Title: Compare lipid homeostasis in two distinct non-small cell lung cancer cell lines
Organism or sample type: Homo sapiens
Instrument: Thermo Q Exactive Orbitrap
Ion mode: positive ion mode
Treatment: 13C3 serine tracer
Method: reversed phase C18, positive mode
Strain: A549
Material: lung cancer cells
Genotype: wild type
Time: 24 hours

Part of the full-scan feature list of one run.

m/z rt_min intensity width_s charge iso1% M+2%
893.6621 13.48 1.2e6 5 1 38 -
892.6598 13.48 1.0e6 9 - - -
827.6305 13.48 9.0e5 8 - - -
990.7444 13.48 6.7e5 5 1 65 66
878.6200 13.48 3.6e5 9 - - -
811.1570 13.48 3.5e5 4 - - -
414.3143 13.48 2.4e5 4 - - -
935.9271 13.48 2.4e5 13 - - -
265.1430 13.48 2.2e5 6 - - -
801.6841 13.49 2.2e6 6 1 55 71
1012.7261 13.49 1.5e6 6 1 62 52
972.7364 13.49 6.3e5 6 1 63 65
632.6244 13.49 5.0e5 6 1 49 -
619.5437 13.49 4.5e5 15 - - -
630.6176 13.49 4.2e5 6 1 60 -
650.6347 13.49 3.8e5 4 - - -
648.6278 13.49 3.8e5 5 - - -
854.5783 13.49 3.5e5 9 - - -
413.3108 13.49 2.7e5 6 - - -
399.2504 13.49 2.2e5 20 - - -
907.6206 13.49 1.9e5 11 - - -
794.6771 13.51 2.2e6 6 1 46 -
812.6901 13.51 2.1e6 3 - - -
748.5827 13.51 1.1e6 6 1 42 28
793.6730 13.51 1.1e6 5 - - -
771.6376 13.51 2.7e5 3 - - -
256.2633 13.51 2.5e5 16 - - -
772.5833 13.51 2.5e5 12 - - -
911.6010 13.51 2.4e5 6 - - -
669.6267 13.51 2.2e5 26 - - -
768.5892 13.52 1.5e6 7 - - -
846.6352 13.52 8.7e5 8 1 54 -
823.6666 13.52 8.3e5 7 2 67 -
830.6505 13.52 4.6e5 10 - - -
327.0076 13.52 2.4e5 20 - - -
333.3341 13.52 2.3e5 34 - - -
757.5931 13.53 2.3e6 16 - - -
824.6533 13.53 1.5e6 13 - - -
207.0322 13.53 1.1e6 145 - - -
873.7346 13.53 5.4e5 6 1 81 -
